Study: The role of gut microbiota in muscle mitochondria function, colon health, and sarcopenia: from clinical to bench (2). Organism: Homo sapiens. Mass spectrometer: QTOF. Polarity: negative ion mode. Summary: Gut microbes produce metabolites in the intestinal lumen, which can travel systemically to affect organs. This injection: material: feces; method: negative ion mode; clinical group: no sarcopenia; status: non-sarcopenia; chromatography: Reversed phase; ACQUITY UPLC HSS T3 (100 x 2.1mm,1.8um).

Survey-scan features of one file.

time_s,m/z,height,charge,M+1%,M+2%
256,345.228,4.1e2,-,-,-
256,183.064,3.7e2,-,-,-
257,315.123,1.1e3,-,-,-
257,289.906,6.5e2,-,-,-
257,165.041,1.1e3,-,-,-
257,393.892,3.8e2,-,-,-
258,257.131,4.0e2,-,-,-
258,319.129,5.4e2,-,-,-
258,455.217,4.5e2,-,-,-
259,194.928,1.0e3,-,-,-
259,437.276,8.1e2,-,-,-
259,199.097,4.0e2,-,-,-
260,164.066,9.5e2,-,-,-
260,120.075,6.3e2,-,-,-
260,243.030,6.0e2,-,-,-
260,295.154,7.9e2,-,-,-
260,246.075,7.8e2,-,-,-
260,103.921,5.0e2,-,-,-
261,173.118,3.3e2,-,-,-
261,345.227,2.9e2,-,-,-
261,420.177,3.3e2,-,-,-
262,177.845,6.0e2,-,-,-
262,222.833,5.6e2,-,-,-
262,173.013,3.3e2,-,-,-
262,165.912,3.1e2,-,-,-
262,259.144,7.5e2,-,-,-
262,303.135,6.3e2,-,-,-
262,466.290,2.7e2,-,-,-
263,335.161,9.0e2,-,-,-
263,389.123,1.3e3,-,-,-
264,117.020,5.3e2,-,-,-
264,447.205,3.8e2,-,-,-
264,232.058,2.8e2,-,-,-
264,248.979,1.1e3,-,-,-
264,439.830,1.1e3,-,-,-
264,441.828,9.5e2,-,-,-
264,323.975,8.4e2,-,-,-
264,232.984,5.4e2,-,-,-
264,291.126,5.2e2,-,-,-
264,90.035,5.1e2,-,-,-
264,443.824,3.8e2,-,-,-
264,277.970,3.1e2,-,-,-
265,349.936,1.3e3,-,-,-
265,347.938,1.3e3,-,-,-
265,313.958,8.8e2,-,-,-
265,273.170,7.9e2,-,-,-
265,317.102,6.4e2,-,-,-
265,323.012,4.0e2,-,-,-
265,169.087,3.7e2,-,-,-
265,429.122,3.0e2,-,-,-
265,281.139,7.8e2,-,-,-
265,288.040,7.3e2,-,-,-
265,343.212,6.7e2,-,-,-
265,231.052,6.4e2,-,-,-
265,369.129,5.1e2,-,-,-
265,315.086,4.6e2,-,-,-
266,367.130,9.6e2,-,-,-
266,491.995,4.6e2,-,-,-
266,376.139,3.6e2,-,-,-
267,456.018,3.9e2,-,-,-
267,117.929,2.6e2,-,-,-
267,487.235,8.1e2,-,-,-
267,345.097,6.4e2,-,-,-
268,185.118,4.0e2,-,-,-
269,229.108,1.2e3,-,-,-
269,381.191,1.0e3,-,-,-
269,392.098,5.8e2,-,-,-
269,146.058,5.5e2,-,-,-
269,349.176,4.9e2,-,-,-
269,231.123,3.5e2,-,-,-
269,165.913,2.7e2,-,-,-
269,220.115,9.8e2,-,-,-
269,203.129,4.9e2,-,-,-
269,269.045,4.4e2,-,-,-
269,259.110,4.2e2,-,-,-
269,233.139,4.0e2,-,-,-
269,262.069,3.1e2,-,-,-
269,103.921,2.8e2,-,-,-
270,280.124,4.7e2,-,-,-
270,194.955,3.8e2,-,-,-
270,225.927,1.1e3,-,-,-
270,144.045,5.1e2,-,-,-
270,241.107,3.2e2,-,-,-
271,160.041,3.4e2,-,-,-
271,254.948,3.4e2,-,-,-
271,141.017,8.8e2,-,-,-
271,319.119,8.6e2,-,-,-
272,445.189,4.9e2,-,-,-
272,201.025,3.7e2,-,-,-
272,122.894,3.6e2,-,-,-
272,145.087,3.3e2,-,-,-
272,283.967,6.2e2,-,-,-
272,220.846,5.6e2,-,-,-
272,203.887,2.8e2,-,-,-
273,285.964,4.7e2,-,-,-
274,345.134,1.2e3,-,-,-
274,166.866,4.5e2,-,-,-
274,381.191,3.3e2,-,-,-
274,211.946,2.5e2,-,-,-
274,343.118,4.8e2,-,-,-
274,411.105,3.4e2,-,-,-
275,293.034,1.1e3,-,-,-
275,255.114,4.9e2,-,-,-
275,256.822,4.3e2,-,-,-
275,387.108,4.0e2,-,-,-
275,345.097,3.7e2,-,-,-
275,352.175,3.5e2,-,-,-
275,983.989,3.5e2,-,-,-
276,193.004,9.7e2,-,-,-
276,254.994,8.6e2,-,-,-
276,369.064,8.2e2,-,-,-
276,277.920,7.7e2,-,-,-
276,299.881,5.6e2,-,-,-
276,298.983,4.4e2,-,-,-
276,347.242,2.6e2,-,-,-
276,380.146,1.1e3,-,-,-
276,296.008,1.0e3,-,-,-
276,293.139,9.8e2,-,-,-
276,372.039,6.4e2,-,-,-
276,319.165,5.4e2,-,-,-
276,268.989,5.4e2,-,-,-
276,347.161,5.0e2,-,-,-
276,279.917,4.6e2,-,-,-
276,195.001,3.4e2,-,-,-
276,330.980,3.4e2,-,-,-
276,253.827,3.2e2,-,-,-
277,257.166,1.2e3,-,-,-
277,355.141,6.6e2,-,-,-
277,355.897,5.6e2,-,-,-
277,353.127,5.5e2,-,-,-
277,466.291,5.0e2,-,-,-
277,289.159,3.4e2,-,-,-
277,382.160,3.4e2,-,-,-
277,331.154,9.8e2,-,-,-
277,530.032,3.6e2,-,-,-
277,363.941,2.5e2,-,-,-
278,528.035,1.2e3,-,-,-
278,526.037,1.1e3,-,-,-
278,479.188,6.5e2,-,-,-
278,490.061,4.5e2,-,-,-
278,279.124,4.3e2,-,-,-
278,423.155,4.1e2,-,-,-
278,450.174,3.5e2,-,-,-
278,445.189,9.4e2,1,36,-
278,153.092,6.7e2,-,-,-
279,258.819,5.1e2,-,-,-
279,359.170,4.9e2,-,-,-
279,345.134,4.5e2,-,-,-
279,170.884,2.7e2,-,-,-
280,130.066,1.0e3,-,-,-
280,222.831,5.8e2,-,-,-
280,345.227,4.7e2,-,-,-
280,144.046,5.0e2,-,-,-
281,411.105,4.8e2,-,-,-
281,201.113,4.0e2,-,-,-
281,155.108,9.4e2,-,-,-
281,452.118,5.4e2,-,-,-
281,297.097,5.0e2,-,-,-
281,249.978,5.0e2,-,-,-
281,173.013,3.6e2,-,-,-
281,194.956,3.1e2,-,-,-
282,379.138,6.5e2,-,-,-
282,382.161,5.3e2,-,-,-
282,315.135,4.7e2,-,-,-
282,981.016,3.8e2,-,-,-
283,283.118,9.8e2,-,-,-
283,369.985,7.9e2,-,-,-
283,514.892,3.4e2,-,-,-
283,725.217,2.7e2,-,-,-
284,367.988,1.3e3,-,-,-
284,611.283,8.7e2,1,37,-
284,690.245,7.7e2,-,-,-
284,623.307,6.2e2,-,-,-
284,225.113,5.3e2,-,-,-
284,265.105,4.0e2,-,-,-
284,709.250,8.1e2,-,-,-
284,907.458,6.9e2,-,-,-
284,333.143,6.7e2,-,-,-
284,319.129,6.3e2,-,-,-
284,353.126,4.5e2,-,-,-
284,328.090,3.9e2,-,-,-
284,663.225,3.3e2,-,-,-
284,649.259,3.1e2,-,-,-
285,647.259,6.4e2,-,-,-
285,134.895,4.3e2,-,-,-
285,732.207,3.5e2,-,-,-
285,334.142,3.2e2,-,-,-
285,691.247,4.6e2,-,-,-
285,122.894,3.7e2,-,-,-
285,605.296,3.3e2,-,-,-
286,349.083,8.3e2,-,-,-
286,189.957,3.3e2,-,-,-
288,319.165,9.5e2,-,-,-
288,303.098,3.9e2,-,-,-
288,363.943,2.8e2,-,-,-
289,349.129,1.2e3,-,-,-
289,363.181,9.5e2,-,-,-
289,127.871,4.0e2,-,-,-
289,319.190,3.6e2,-,-,-
289,119.037,3.5e2,-,-,-
289,187.861,3.4e2,-,-,-
289,253.827,3.4e2,-,-,-
289,500.239,4.7e2,-,-,-
290,619.311,5.0e2,-,-,-
290,245.895,3.9e2,-,-,-
290,184.877,2.4e2,-,-,-
290,115.077,5.4e2,-,-,-
291,451.951,8.9e2,-,-,-
291,453.949,5.4e2,-,-,-
291,343.082,4.9e2,-,-,-
291,201.889,4.0e2,-,-,-
291,491.922,3.6e2,-,-,-
291,283.097,1.3e3,-,-,-
291,489.925,1.3e3,-,-,-
291,487.927,1.2e3,-,-,-
291,166.866,6.8e2,-,-,-
291,387.184,5.5e2,-,-,-
291,412.060,4.4e2,-,-,-
291,372.072,3.5e2,-,-,-
291,351.080,3.3e2,-,-,-
292,113.097,9.0e2,-,-,-
292,413.100,4.9e2,-,-,-
293,303.123,6.6e2,-,-,-
293,295.154,1.1e3,-,-,-
294,470.228,7.0e2,-,-,-
294,361.166,5.4e2,-,-,-
294,349.129,4.7e2,-,-,-
294,287.055,1.3e3,-,-,-
294,122.894,2.8e2,-,-,-
295,138.019,1.2e3,-,-,-
295,255.150,1.0e3,-,-,-
295,364.140,9.0e2,-,-,-
295,203.832,6.6e2,-,-,-
295,285.040,6.0e2,-,-,-
295,337.120,5.8e2,-,-,-
295,217.850,5.1e2,-,-,-
295,426.187,4.0e2,-,-,-
295,409.223,3.1e2,-,-,-
296,287.177,5.8e2,-,-,-
296,331.165,5.0e2,-,-,-
296,399.169,4.4e2,-,-,-
297,401.171,4.8e2,-,-,-
297,407.279,4.0e2,-,-,-
297,365.196,1.1e3,-,-,-
297,428.191,4.3e2,-,-,-
297,253.050,4.3e2,-,-,-
298,520.908,2.5e2,-,-,-
298,345.227,4.9e2,-,-,-
298,281.248,3.6e2,-,-,-
298,173.013,3.4e2,-,-,-
299,319.190,1.2e3,-,-,-
299,193.816,6.5e2,-,-,-
299,187.861,3.1e2,-,-,-
300,268.953,3.7e2,-,-,-
300,255.065,8.3e2,-,-,-
301,222.831,5.7e2,-,-,-
301,227.035,4.4e2,-,-,-
301,289.071,7.6e2,-,-,-
301,247.155,3.8e2,-,-,-
302,407.279,6.5e2,-,-,-
302,408.250,4.5e2,-,-,-
302,183.102,4.2e2,-,-,-
302,435.269,5.7e2,-,-,-
302,287.055,5.2e2,-,-,-
303,349.201,1.1e3,-,-,-
303,427.269,3.8e2,-,-,-
303,245.895,3.2e2,-,-,-
303,581.165,4.2e2,-,-,-
303,283.024,4.0e2,-,-,-
303,257.138,2.8e2,-,-,-
304,193.087,5.5e2,-,-,-
304,187.097,4.2e2,-,-,-
304,281.248,3.6e2,-,-,-
305,201.834,9.4e2,-,-,-
305,458.274,5.0e2,-,-,-
305,257.082,3.6e2,-,-,-
305,301.202,3.3e2,-,-,-
305,119.037,2.7e2,-,-,-
305,565.321,7.9e2,-,-,-
305,254.949,3.3e2,-,-,-
306,485.214,8.5e2,-,-,-
306,273.170,4.9e2,-,-,-
306,194.928,9.7e2,-,-,-
306,213.112,3.2e2,-,-,-
307,983.990,4.2e2,-,-,-
307,117.929,4.2e2,-,-,-
307,477.942,3.7e2,-,-,-
308,475.945,1.3e3,-,-,-
308,473.948,1.2e3,-,-,-
308,311.092,1.0e3,-,-,-
308,189.956,2.8e2,-,-,-
308,427.269,1.2e3,-,-,-
308,304.077,1.2e3,-,-,-
308,401.995,8.5e2,-,-,-
308,439.969,8.0e2,-,-,-
308,403.224,7.4e2,-,-,-
308,411.075,3.1e2,-,-,-
309,390.057,5.5e2,-,-,-
309,201.889,3.2e2,-,-,-
309,281.248,2.7e2,-,-,-
309,141.017,1.1e3,-,-,-
309,245.895,3.3e2,-,-,-
309,407.279,3.3e2,-,-,-
310,285.040,8.2e2,-,-,-
310,173.013,4.9e2,-,-,-
310,447.204,3.3e2,-,-,-
310,365.195,4.7e2,-,-,-
311,197.931,2.7e2,-,-,-
311,170.885,4.8e2,-,-,-
311,514.891,3.9e2,-,-,-
312,173.084,5.0e2,-,-,-
312,393.194,4.3e2,-,-,-
312,184.877,2.8e2,-,-,-
312,293.138,7.4e2,-,-,-
313,319.118,4.0e2,-,-,-
313,192.958,9.8e2,-,-,-
313,177.845,5.8e2,-,-,-
313,405.263,4.1e2,-,-,-
313,425.254,3.9e2,-,-,-
313,255.120,3.1e2,-,-,-
314,367.212,5.8e2,-,-,-
315,249.113,7.9e2,-,-,-
315,168.030,7.6e2,-,-,-
315,299.979,3.1e2,-,-,-
315,492.291,5.2e2,-,-,-
316,194.956,4.4e2,-,-,-
316,443.256,9.6e2,-,-,-
317,243.160,4.7e2,-,-,-
317,119.037,4.2e2,-,-,-
317,315.159,8.7e2,-,-,-
317,378.155,6.8e2,-,-,-
317,297.983,5.4e2,-,-,-
318,425.253,1.1e3,-,-,-
318,401.209,7.3e2,-,-,-
318,428.226,5.9e2,-,-,-
318,373.186,4.3e2,-,-,-
319,393.194,3.9e2,-,-,-
319,157.087,2.8e2,-,-,-
320,429.194,4.1e2,-,-,-
320,526.247,3.1e2,-,-,-
320,105.071,8.3e2,-,-,-
320,351.217,3.2e2,-,-,-
321,400.070,1.1e3,-,-,-
321,269.009,1.0e3,-,-,-
321,285.036,8.3e2,-,-,-
321,487.142,7.2e2,-,-,-
321,313.896,6.4e2,-,-,-
321,373.053,5.5e2,-,-,-
321,299.129,5.3e2,-,-,-
321,293.934,4.8e2,-,-,-
321,381.118,4.8e2,-,-,-
321,369.912,4.1e2,-,-,-
321,284.976,3.7e2,-,-,-
321,209.016,7.2e2,-,-,-
321,312.998,6.9e2,-,-,-
321,344.996,4.3e2,-,-,-
321,103.977,4.0e2,-,-,-
321,181.938,2.9e2,-,-,-
321,259.154,2.7e2,-,-,-
322,285.979,5.8e2,-,-,-
322,283.005,5.8e2,-,-,-
322,291.936,5.2e2,-,-,-
322,534.306,3.2e2,-,-,-
322,378.155,7.4e2,-,-,-
322,607.311,4.9e2,-,-,-
323,179.071,6.4e2,-,-,-
323,445.190,5.7e2,-,-,-
323,363.942,3.1e2,-,-,-
323,217.145,4.5e2,-,-,-
323,213.113,4.1e2,-,-,-
324,174.121,8.8e2,-,-,-
324,173.013,4.0e2,-,-,-
324,369.172,3.5e2,-,-,-
324,287.612,3.5e2,-,-,-
325,343.212,8.7e2,-,-,-
325,258.819,4.4e2,-,-,-
325,201.889,3.3e2,-,-,-
326,223.841,8.5e2,-,-,-
326,407.279,6.3e2,-,-,-
326,222.832,6.2e2,-,-,-
326,261.813,3.4e2,-,-,-
327,173.083,4.1e2,-,-,-
327,211.000,3.8e2,-,-,-
328,179.841,5.5e2,-,-,-
328,981.016,3.1e2,-,-,-
328,118.920,2.9e2,-,-,-
328,251.128,1.2e3,-,-,-
328,220.846,5.4e2,-,-,-
328,249.977,3.2e2,-,-,-
329,285.114,3.9e2,-,-,-
330,387.201,7.9e2,-,-,-
330,373.092,6.3e2,-,-,-
330,393.228,2.6e2,-,-,-
331,272.128,1.3e3,-,-,-
331,165.020,1.1e3,-,-,-
331,435.897,5.0e2,-,-,-
331,345.228,4.2e2,-,-,-
331,607.311,3.8e2,-,-,-
331,329.232,4.1e2,-,-,-
332,351.137,5.6e2,-,-,-
